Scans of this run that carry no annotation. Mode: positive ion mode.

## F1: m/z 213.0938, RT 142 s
91.023 = 60
98.945 = 75
103.023 = 52
105.040 = 69
107.020 = 310
115.027 = 57
122.010 = 54
123.016 = 165
124.026 = 70
135.056 = 78
152.024 = 65
163.053 = 87
167.048 = 999
168.052 = 72

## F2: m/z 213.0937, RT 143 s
91.023 = 77
103.025 = 119
105.041 = 75
107.021 = 345
115.026 = 82
123.017 = 158
124.024 = 62
135.055 = 117
151.015 = 56
152.023 = 97
163.052 = 54
167.048 = 999
168.052 = 74
180.057 = 62

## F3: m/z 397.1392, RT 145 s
70.031 = 44
86.065 = 87
110.043 = 76
116.043 = 60
120.053 = 44
127.011 = 44
156.054 = 46
175.097 = 46
185.023 = 67
207.129 = 44
234.070 = 457
235.076 = 280
236.081 = 42
397.139 = 999

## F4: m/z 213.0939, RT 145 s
79.022 = 61
91.024 = 102
95.020 = 68
103.025 = 138
105.041 = 89
107.021 = 418
115.027 = 95
122.010 = 68
123.017 = 176
135.055 = 110
152.022 = 101
167.048 = 999
168.052 = 69
180.057 = 59

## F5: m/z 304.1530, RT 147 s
72.047 = 124
86.065 = 95
118.038 = 54
130.040 = 54
132.056 = 60
144.056 = 204
145.053 = 54
146.036 = 416
156.057 = 57
159.069 = 208
170.038 = 56
188.050 = 999
189.053 = 94
205.078 = 121

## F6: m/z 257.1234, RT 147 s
105.041 = 336
133.039 = 326
137.035 = 999
140.025 = 223
152.026 = 205
165.068 = 125
167.039 = 242
169.055 = 459
188.061 = 289
195.036 = 515
213.047 = 623
214.044 = 399
231.061 = 200
232.055 = 277

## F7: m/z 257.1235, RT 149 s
105.041 = 255
133.039 = 282
137.035 = 999
140.025 = 248
152.026 = 203
167.039 = 120
169.054 = 425
170.049 = 230
188.061 = 680
195.036 = 568
213.047 = 693
214.043 = 721
231.059 = 309
232.056 = 515

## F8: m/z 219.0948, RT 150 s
115.026 = 35
117.031 = 33
118.037 = 28
130.039 = 62
132.018 = 169
132.055 = 253
142.041 = 148
143.045 = 26
159.068 = 111
160.053 = 999
161.056 = 93
171.071 = 50
173.049 = 29
177.080 = 58

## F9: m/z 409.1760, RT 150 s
86.065 = 69
110.043 = 52
120.054 = 64
129.077 = 58
156.052 = 53
164.084 = 136
210.094 = 66
212.109 = 73
230.122 = 205
323.184 = 199
353.196 = 50
371.207 = 73
407.179 = 60
409.176 = 999

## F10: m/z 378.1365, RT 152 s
120.053 = 179
130.038 = 187
159.069 = 724
235.106 = 368
243.072 = 632
247.107 = 999
256.086 = 187
258.099 = 194
271.109 = 933
272.113 = 175
273.125 = 943
317.118 = 230
319.125 = 280
376.215 = 259

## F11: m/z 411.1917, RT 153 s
84.048 = 20
86.065 = 38
110.043 = 56
120.054 = 31
129.076 = 34
136.051 = 64
152.056 = 22
169.112 = 27
175.098 = 23
180.055 = 22
234.096 = 21
241.079 = 36
409.176 = 431
411.192 = 999

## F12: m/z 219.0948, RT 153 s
115.027 = 24
117.031 = 24
118.037 = 46
130.039 = 53
132.019 = 189
132.055 = 190
133.059 = 21
142.041 = 129
159.069 = 140
160.053 = 999
161.056 = 81
171.070 = 53
177.081 = 67

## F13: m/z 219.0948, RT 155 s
115.027 = 34
117.030 = 26
118.037 = 42
130.039 = 52
132.019 = 156
132.055 = 210
133.058 = 20
142.040 = 130
143.046 = 28
159.069 = 112
160.053 = 999
161.056 = 65
171.070 = 29
177.081 = 62

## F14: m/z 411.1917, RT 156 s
86.065 = 22
110.044 = 38
116.044 = 19
120.055 = 15
129.075 = 20
136.050 = 36
152.058 = 30
169.112 = 16
175.097 = 12
180.056 = 24
197.110 = 13
364.086 = 13
409.176 = 151
411.192 = 999

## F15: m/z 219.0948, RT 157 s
115.027 = 78
117.030 = 46
118.038 = 46
130.038 = 76
131.059 = 54
132.019 = 225
132.055 = 258
142.041 = 177
143.047 = 58
159.068 = 145
160.053 = 999
161.055 = 110
171.070 = 599
172.071 = 96

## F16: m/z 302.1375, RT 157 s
70.031 = 34
114.027 = 80
116.043 = 60
125.045 = 37
130.039 = 130
132.055 = 382
133.058 = 30
142.041 = 85
144.056 = 122
159.069 = 999
160.072 = 91
170.038 = 204
172.054 = 27
285.111 = 55

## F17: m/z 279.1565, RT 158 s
69.036 = 88
86.065 = 841
87.069 = 50
103.025 = 86
107.020 = 25
120.053 = 999
121.057 = 71
129.077 = 22
131.023 = 33
149.036 = 33
166.063 = 101
235.081 = 45
236.056 = 65

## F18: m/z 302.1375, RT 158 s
114.027 = 78
116.043 = 65
125.044 = 35
130.039 = 140
132.055 = 354
142.040 = 83
144.056 = 120
144.075 = 42
145.051 = 36
159.069 = 999
160.071 = 106
170.038 = 191
172.055 = 30
285.110 = 48

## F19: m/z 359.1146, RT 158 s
86.065 = 255
110.041 = 147
120.054 = 246
129.076 = 176
130.039 = 158
150.031 = 219
221.091 = 148
223.106 = 999
267.099 = 263
269.111 = 242
313.107 = 263
315.122 = 174
357.180 = 159
359.115 = 999

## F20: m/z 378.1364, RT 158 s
120.053 = 149
130.039 = 203
159.069 = 666
232.095 = 182
235.106 = 354
247.107 = 967
248.110 = 141
256.085 = 172
258.100 = 180
271.109 = 854
272.112 = 189
273.125 = 999
274.128 = 189
317.116 = 227

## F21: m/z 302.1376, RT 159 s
70.031 = 40
114.027 = 97
116.043 = 63
130.039 = 156
132.055 = 321
142.041 = 92
144.056 = 79
144.077 = 107
159.069 = 999
160.072 = 72
170.038 = 185
172.055 = 33
257.110 = 37
285.109 = 38

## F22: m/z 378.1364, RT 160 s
130.039 = 176
159.069 = 696
232.095 = 145
235.106 = 365
245.093 = 122
247.107 = 999
248.109 = 150
256.086 = 192
258.099 = 195
271.109 = 757
272.112 = 167
273.124 = 959
274.128 = 207
317.117 = 196

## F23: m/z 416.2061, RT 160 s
72.048 = 166
84.050 = 116
86.065 = 324
103.010 = 999
110.043 = 153
116.043 = 124
120.053 = 140
129.077 = 206
147.041 = 128
165.069 = 122
171.127 = 177
229.137 = 130
413.206 = 129
414.211 = 166

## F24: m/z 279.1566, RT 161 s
69.036 = 117
86.065 = 999
87.069 = 56
103.025 = 41
120.054 = 665
121.057 = 47
131.024 = 20
149.038 = 22
166.064 = 121

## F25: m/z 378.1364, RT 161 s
130.039 = 151
159.069 = 636
232.095 = 185
235.106 = 344
247.107 = 937
248.110 = 164
256.086 = 179
257.093 = 122
258.099 = 179
271.108 = 785
272.113 = 185
273.125 = 999
274.128 = 188
317.116 = 172

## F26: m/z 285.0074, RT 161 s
65.004 = 51
80.016 = 28
92.019 = 704
93.022 = 44
108.016 = 999
109.018 = 53
110.033 = 57
120.053 = 36
129.990 = 77
155.987 = 834
156.992 = 63
157.985 = 39
194.108 = 36
271.106 = 42

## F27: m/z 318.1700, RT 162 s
86.065 = 536
118.038 = 51
120.053 = 60
130.039 = 44
132.056 = 45
137.034 = 65
144.056 = 105
146.036 = 359
157.109 = 118
159.068 = 138
170.037 = 67
188.050 = 999
189.054 = 114
205.078 = 101

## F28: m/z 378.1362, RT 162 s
130.039 = 183
159.069 = 591
232.095 = 169
235.106 = 383
247.107 = 999
248.110 = 169
256.086 = 220
257.093 = 146
258.100 = 198
271.109 = 817
272.112 = 207
273.124 = 954
274.127 = 181
317.116 = 205

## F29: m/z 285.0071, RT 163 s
65.004 = 34
86.065 = 29
92.019 = 579
93.023 = 37
108.016 = 999
109.019 = 43
110.033 = 56
120.054 = 34
129.990 = 77
155.988 = 743
156.990 = 60
157.983 = 25
194.108 = 95
271.107 = 28

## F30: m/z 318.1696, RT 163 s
86.065 = 515
137.034 = 113
144.057 = 75
146.036 = 311
147.020 = 61
157.110 = 193
159.069 = 111
163.017 = 62
188.050 = 999
189.054 = 78
205.078 = 99
211.058 = 62
228.095 = 105
271.082 = 66

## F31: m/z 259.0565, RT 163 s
140.024 = 225
141.029 = 46
152.026 = 190
167.039 = 228
168.042 = 52
169.054 = 747
170.038 = 126
185.051 = 145
195.036 = 888
196.038 = 106
213.047 = 999
213.084 = 87
214.051 = 132
231.060 = 439

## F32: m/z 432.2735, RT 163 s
86.065 = 999
89.029 = 380
127.012 = 407
133.061 = 564
159.065 = 346
188.051 = 400
195.009 = 879
201.105 = 357
215.120 = 453
219.011 = 359
229.100 = 373
231.011 = 388
429.203 = 383
430.208 = 383

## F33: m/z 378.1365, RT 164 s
130.039 = 169
159.068 = 431
232.094 = 155
235.106 = 316
245.092 = 160
247.107 = 999
248.110 = 180
256.086 = 169
258.100 = 182
271.109 = 643
272.114 = 146
273.124 = 818
274.129 = 168
299.104 = 125

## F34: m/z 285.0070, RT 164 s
92.019 = 722
93.022 = 37
108.016 = 999
109.019 = 66
110.032 = 53
129.991 = 91
130.039 = 27
155.988 = 830
156.990 = 42
157.984 = 28
167.050 = 32
171.068 = 48
195.072 = 40
271.107 = 26

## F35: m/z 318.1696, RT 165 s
86.065 = 302
130.040 = 29
132.055 = 25
137.034 = 27
144.056 = 73
146.036 = 268
147.039 = 22
157.110 = 47
159.068 = 98
170.038 = 32
188.050 = 999
189.053 = 91
205.078 = 119
228.096 = 44

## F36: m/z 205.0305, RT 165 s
103.025 = 226
120.053 = 122
131.023 = 121
159.022 = 36
162.032 = 21
187.018 = 999
188.022 = 94

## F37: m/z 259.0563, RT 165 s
140.025 = 325
152.025 = 239
167.038 = 216
169.054 = 723
170.038 = 124
170.057 = 83
171.069 = 53
185.050 = 140
195.036 = 836
196.038 = 96
213.047 = 999
214.050 = 114
231.059 = 419
232.061 = 55

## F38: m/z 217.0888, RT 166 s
83.017 = 449
99.014 = 69
101.030 = 162
111.016 = 593
113.032 = 217
127.049 = 181
129.028 = 64
129.044 = 51
155.047 = 999
156.051 = 84
171.071 = 183
173.059 = 384
199.068 = 85
217.089 = 90

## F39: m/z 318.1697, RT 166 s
86.065 = 453
118.037 = 45
132.055 = 50
137.035 = 92
144.056 = 77
146.036 = 355
151.051 = 39
159.068 = 94
170.038 = 58
188.050 = 999
189.053 = 96
205.078 = 99
228.096 = 102
254.076 = 39

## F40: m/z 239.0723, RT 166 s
98.946 = 24
120.054 = 66
129.043 = 23
141.043 = 25
167.051 = 27
168.059 = 434
169.061 = 58
180.047 = 31
193.055 = 57
195.072 = 999
196.073 = 93
197.053 = 27
211.065 = 23
239.072 = 183

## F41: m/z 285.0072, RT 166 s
65.004 = 36
92.019 = 716
93.024 = 40
108.016 = 999
109.018 = 35
110.032 = 59
120.028 = 31
129.990 = 117
131.989 = 22
155.988 = 977
156.990 = 41
157.983 = 30
167.049 = 43
171.069 = 95

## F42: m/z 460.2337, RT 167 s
70.032 = 210
86.066 = 397
116.043 = 320
131.023 = 220
137.034 = 999
151.052 = 248
161.037 = 241
175.054 = 292
201.103 = 345
215.121 = 589
229.102 = 300
229.137 = 273
243.118 = 588
271.083 = 203

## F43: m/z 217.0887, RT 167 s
83.017 = 331
99.014 = 97
101.030 = 184
111.016 = 650
113.032 = 245
127.049 = 180
129.043 = 83
155.047 = 999
156.050 = 85
171.070 = 666
173.059 = 335
174.047 = 122
199.068 = 177
217.088 = 118

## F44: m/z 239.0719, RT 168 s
168.059 = 496
169.061 = 53
193.057 = 70
194.062 = 30
195.072 = 999
196.075 = 126
211.068 = 34
239.072 = 71

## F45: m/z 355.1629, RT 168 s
84.050 = 47
86.064 = 45
110.043 = 51
120.053 = 42
129.075 = 44
131.023 = 29
171.068 = 97
175.094 = 44
195.092 = 31
201.017 = 66
203.034 = 109
238.117 = 38
353.147 = 370
355.163 = 999

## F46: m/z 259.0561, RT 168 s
140.024 = 290
141.027 = 43
152.025 = 228
167.038 = 288
168.042 = 28
169.054 = 713
170.039 = 129
185.050 = 142
195.036 = 879
196.039 = 85
213.048 = 999
214.050 = 101
231.060 = 370
259.058 = 34

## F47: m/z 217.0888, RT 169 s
83.017 = 402
99.014 = 104
101.030 = 200
111.016 = 646
113.032 = 176
127.049 = 164
129.044 = 98
141.046 = 84
155.047 = 999
158.050 = 73
171.070 = 300
173.059 = 421
174.046 = 151
199.067 = 74

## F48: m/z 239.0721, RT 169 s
129.044 = 21
154.038 = 23
157.041 = 25
168.058 = 500
169.062 = 62
174.046 = 22
193.058 = 67
195.072 = 999
196.076 = 126
211.069 = 43
239.073 = 122

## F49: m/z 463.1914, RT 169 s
86.065 = 217
120.053 = 207
137.034 = 999
138.038 = 121
147.021 = 138
149.035 = 154
151.051 = 299
161.036 = 179
163.053 = 146
175.054 = 360
271.083 = 189
297.100 = 156
299.116 = 170
317.122 = 154

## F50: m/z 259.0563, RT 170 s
140.025 = 308
141.027 = 38
152.026 = 232
167.039 = 280
169.054 = 755
170.039 = 142
185.050 = 153
195.036 = 941
196.039 = 90
213.048 = 999
214.051 = 120
231.060 = 428
232.062 = 31
259.058 = 48

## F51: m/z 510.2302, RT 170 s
84.997 = 107
86.064 = 157
110.043 = 122
120.053 = 124
137.034 = 223
151.051 = 168
175.053 = 102
271.082 = 119
273.099 = 96
299.115 = 235
317.127 = 272
393.204 = 127
451.210 = 999
452.212 = 138

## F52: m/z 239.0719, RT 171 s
129.044 = 75
131.059 = 49
141.045 = 65
154.040 = 56
157.040 = 57
158.047 = 63
168.058 = 490
169.063 = 81
174.046 = 160
189.071 = 98
195.072 = 999
196.075 = 143
201.070 = 59
239.074 = 58

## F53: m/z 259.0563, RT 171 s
85.008 = 42
140.024 = 316
152.026 = 203
167.039 = 245
169.054 = 706
170.040 = 111
185.051 = 146
195.035 = 870
196.039 = 84
213.048 = 999
214.049 = 120
231.060 = 370
232.063 = 50
259.055 = 34

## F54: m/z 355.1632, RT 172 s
84.049 = 21
86.065 = 24
124.013 = 23
137.036 = 23
144.056 = 45
158.973 = 27
175.090 = 41
178.067 = 22
182.097 = 22
195.093 = 31
201.018 = 19
203.033 = 79
353.145 = 50
355.163 = 999

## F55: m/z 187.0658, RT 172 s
91.023 = 33
98.945 = 26
115.026 = 28
116.021 = 38
117.029 = 27
118.037 = 43
129.045 = 24
130.038 = 50
142.028 = 164
157.052 = 63
158.059 = 44
159.069 = 334
185.050 = 999
187.066 = 151

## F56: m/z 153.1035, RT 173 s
67.019 = 116
77.006 = 245
79.021 = 126
81.038 = 101
91.024 = 999
93.039 = 582
95.019 = 101
95.055 = 416
105.015 = 314
105.041 = 276
107.057 = 948
109.073 = 129
119.034 = 120
135.090 = 274

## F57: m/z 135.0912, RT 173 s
65.006 = 67
77.006 = 250
79.022 = 173
91.024 = 999
92.028 = 158
93.039 = 172
95.018 = 64
103.025 = 92
105.016 = 218
105.041 = 272
107.057 = 259
115.027 = 70
117.043 = 62
119.033 = 74

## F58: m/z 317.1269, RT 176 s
129.044 = 216
137.034 = 999
147.019 = 192
149.036 = 300
151.052 = 360
158.094 = 391
159.069 = 296
175.054 = 302
211.056 = 274
221.043 = 239
225.073 = 217
239.054 = 270
253.071 = 294
271.081 = 333

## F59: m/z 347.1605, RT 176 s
86.065 = 874
107.058 = 899
120.054 = 500
125.070 = 495
129.030 = 314
137.034 = 992
167.083 = 312
170.059 = 678
188.071 = 338
217.085 = 593
283.096 = 480
311.090 = 975
329.102 = 999
345.141 = 709

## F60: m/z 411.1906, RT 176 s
86.065 = 53
110.043 = 23
116.043 = 29
120.054 = 24
127.012 = 20
133.076 = 25
136.050 = 26
157.111 = 34
159.068 = 28
185.109 = 32
229.137 = 53
231.119 = 26
409.177 = 86
411.192 = 999

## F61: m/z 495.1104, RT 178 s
131.023 = 721
137.034 = 495
147.020 = 211
151.051 = 145
161.037 = 233
162.045 = 224
163.053 = 999
175.053 = 279
189.071 = 141
193.066 = 191
217.068 = 140
285.099 = 194
297.099 = 413
333.051 = 158

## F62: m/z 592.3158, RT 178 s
86.064 = 131
89.029 = 132
103.010 = 999
121.073 = 118
129.076 = 140
133.062 = 230
147.042 = 269
159.068 = 130
183.130 = 150
275.122 = 131
277.138 = 121
287.042 = 446
295.149 = 263
589.244 = 116

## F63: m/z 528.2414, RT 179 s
84.997 = 219
129.028 = 160
131.023 = 799
137.034 = 529
147.020 = 183
151.051 = 123
161.037 = 120
162.044 = 136
163.053 = 999
175.054 = 324
193.066 = 305
217.068 = 140
285.098 = 116
297.100 = 213

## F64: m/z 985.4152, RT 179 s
129.029 = 176
131.023 = 146
137.035 = 230
147.041 = 174
163.053 = 999
193.066 = 258
239.076 = 144
293.110 = 261
317.127 = 564
341.128 = 158
371.140 = 143
427.169 = 140
439.168 = 155
457.181 = 199

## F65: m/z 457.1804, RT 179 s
86.065 = 369
127.013 = 302
131.023 = 361
137.035 = 380
161.037 = 383
162.044 = 510
163.053 = 228
180.055 = 265
187.087 = 217
201.105 = 422
229.101 = 292
285.099 = 320
297.100 = 999
455.219 = 937

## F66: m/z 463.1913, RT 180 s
86.064 = 272
110.043 = 238
120.054 = 369
137.034 = 999
149.037 = 262
151.051 = 346
156.053 = 307
175.054 = 445
177.143 = 227
271.083 = 333
301.058 = 505
303.040 = 646
333.050 = 728
446.260 = 565

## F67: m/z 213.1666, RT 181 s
79.021 = 142
81.037 = 261
91.025 = 164
93.039 = 284
95.056 = 451
105.041 = 196
107.057 = 611
109.072 = 159
121.074 = 999
135.091 = 253
137.104 = 148
169.054 = 221
177.143 = 446
185.050 = 239

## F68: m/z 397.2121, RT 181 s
86.065 = 28
105.005 = 21
107.056 = 20
120.054 = 38
125.020 = 24
137.036 = 19
138.031 = 19
194.098 = 22
203.033 = 32
304.099 = 19
334.153 = 19
394.182 = 25
395.161 = 137
397.212 = 999

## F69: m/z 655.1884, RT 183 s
84.996 = 35
86.064 = 30
137.034 = 526
138.039 = 42
163.052 = 43
181.065 = 108
213.070 = 28
229.135 = 31
347.067 = 999
348.070 = 187
349.073 = 36
355.164 = 50
411.191 = 47
452.175 = 27

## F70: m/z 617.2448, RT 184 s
93.040 = 128
121.074 = 358
122.078 = 48
127.013 = 999
128.017 = 78
149.072 = 179
167.084 = 124
293.126 = 109
311.137 = 124
424.181 = 108
475.991 = 55
477.985 = 70
540.005 = 203
558.016 = 70

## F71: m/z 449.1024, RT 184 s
84.997 = 81
86.065 = 86
120.054 = 74
127.012 = 46
137.035 = 44
151.052 = 44
159.067 = 46
231.131 = 58
287.042 = 969
287.109 = 85
288.046 = 205
289.055 = 43
303.038 = 999
304.041 = 174

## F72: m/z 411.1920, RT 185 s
86.064 = 43
110.041 = 51
120.053 = 44
130.039 = 37
159.068 = 32
166.065 = 33
178.011 = 102
205.024 = 43
247.118 = 59
250.092 = 36
363.118 = 32
364.123 = 44
409.176 = 999
411.190 = 381

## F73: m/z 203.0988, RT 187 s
115.026 = 42
117.042 = 103
143.048 = 133
144.056 = 999
145.060 = 76
155.037 = 48

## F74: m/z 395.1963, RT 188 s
103.010 = 145
120.053 = 140
131.023 = 88
133.060 = 94
137.036 = 166
138.040 = 65
145.080 = 64
163.052 = 67
175.055 = 79
203.035 = 74
225.084 = 67
364.193 = 147
393.145 = 105
395.197 = 999

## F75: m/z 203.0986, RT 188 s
115.027 = 43
117.042 = 112
143.048 = 145
144.056 = 999
145.060 = 77
155.037 = 57

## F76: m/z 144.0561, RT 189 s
89.009 = 48
90.016 = 93
91.023 = 270
103.026 = 46
105.015 = 51
115.026 = 834
116.032 = 163
117.034 = 429
117.038 = 466
118.037 = 66
127.028 = 138
128.024 = 129
142.040 = 215
144.056 = 999

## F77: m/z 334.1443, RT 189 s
130.039 = 55
156.058 = 35
159.069 = 135
206.077 = 34
230.080 = 33
232.095 = 200
233.098 = 32
246.112 = 88
247.107 = 999
248.111 = 151
258.099 = 52
261.124 = 134
273.125 = 428
274.128 = 69

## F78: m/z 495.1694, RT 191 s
137.035 = 66
160.050 = 72
314.163 = 77
327.060 = 49
328.069 = 142
331.071 = 81
332.175 = 70
437.160 = 76
465.158 = 999
466.162 = 296
467.167 = 42
493.202 = 48
493.258 = 293
495.171 = 320

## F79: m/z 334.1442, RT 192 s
130.039 = 67
156.057 = 43
159.069 = 134
206.077 = 31
230.079 = 31
232.095 = 205
233.098 = 28
246.111 = 94
247.107 = 999
248.111 = 178
258.100 = 63
261.124 = 131
273.125 = 444
274.128 = 72

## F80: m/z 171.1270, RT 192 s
67.020 = 37
72.011 = 999
83.053 = 127
89.039 = 181
91.025 = 44
105.040 = 59
115.027 = 42
116.031 = 41
117.041 = 44
128.034 = 74
131.056 = 36
152.035 = 38
158.049 = 34
171.126 = 217

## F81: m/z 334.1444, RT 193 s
130.039 = 59
156.057 = 43
159.069 = 115
206.078 = 34
230.080 = 35
232.095 = 202
233.099 = 35
246.112 = 78
247.107 = 999
248.111 = 165
258.100 = 60
261.124 = 127
273.125 = 421
274.128 = 73

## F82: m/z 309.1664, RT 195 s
91.023 = 39
105.041 = 38
119.059 = 36
148.016 = 32
149.071 = 36
154.060 = 83
175.090 = 37
176.013 = 134
177.079 = 62
196.074 = 999
197.078 = 44
245.102 = 41
307.142 = 48
309.165 = 683

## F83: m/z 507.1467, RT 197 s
137.035 = 178
151.051 = 62
161.037 = 142
175.055 = 53
177.071 = 62
189.070 = 159
195.081 = 55
207.083 = 99
309.166 = 107
317.073 = 59
330.062 = 267
331.068 = 49
345.087 = 999
346.090 = 191

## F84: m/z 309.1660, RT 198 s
121.073 = 138
131.058 = 100
145.079 = 116
154.060 = 169
166.065 = 171
196.075 = 948
197.080 = 116
215.089 = 221
233.100 = 447
264.048 = 156
275.112 = 181
282.062 = 156
307.180 = 99
309.163 = 999

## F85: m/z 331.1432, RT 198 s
129.044 = 193
137.034 = 999
151.051 = 574
163.053 = 206
167.063 = 235
189.070 = 189
193.081 = 204
195.060 = 366
221.078 = 197
225.073 = 357
227.090 = 507
253.071 = 348
253.107 = 325
255.087 = 263

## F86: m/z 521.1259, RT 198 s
109.000 = 39
127.013 = 64
135.055 = 47
137.034 = 50
145.026 = 30
161.038 = 36
189.070 = 38
203.051 = 43
205.067 = 128
302.030 = 45
317.054 = 999
318.058 = 192
361.083 = 42
519.308 = 44

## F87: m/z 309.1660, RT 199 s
93.040 = 151
119.056 = 169
120.053 = 161
121.074 = 162
135.055 = 134
145.076 = 124
166.067 = 176
196.075 = 999
209.088 = 242
215.090 = 135
233.100 = 205
275.115 = 121
307.138 = 128
309.164 = 840

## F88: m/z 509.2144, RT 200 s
127.013 = 393
131.023 = 311
137.035 = 999
151.053 = 225
161.037 = 496
163.054 = 683
177.070 = 340
189.069 = 311
205.068 = 273
207.083 = 276
327.076 = 488
345.088 = 494
347.067 = 275
507.272 = 826

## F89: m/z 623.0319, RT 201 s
452.177 = 326
453.179 = 428
477.987 = 135
482.187 = 314
483.191 = 467
484.191 = 107
540.005 = 402
558.015 = 98
590.267 = 167
591.280 = 276
619.277 = 107
620.279 = 921
621.289 = 910
623.033 = 999

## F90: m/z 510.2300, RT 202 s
84.997 = 488
129.028 = 508
131.023 = 800
137.035 = 909
147.020 = 193
147.041 = 210
163.053 = 999
175.054 = 276
193.066 = 247
297.099 = 189
327.076 = 350
335.099 = 453
507.275 = 537
508.278 = 212

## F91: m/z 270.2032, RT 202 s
91.023 = 41
93.040 = 40
95.055 = 78
107.059 = 54
109.072 = 51
119.059 = 54
127.006 = 106
166.027 = 39
182.170 = 63
193.022 = 49
210.166 = 999
211.031 = 130
211.169 = 109
222.095 = 73

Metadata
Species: Bolbitius titubans
MS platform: impact HD
Extract: methanol
Setting: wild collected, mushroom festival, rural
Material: mushroom fruiting body tissue
Study: Mount Pisgah Mushrooms 2019 Samples
Keywords: Mushrooms, Mount Pisgah
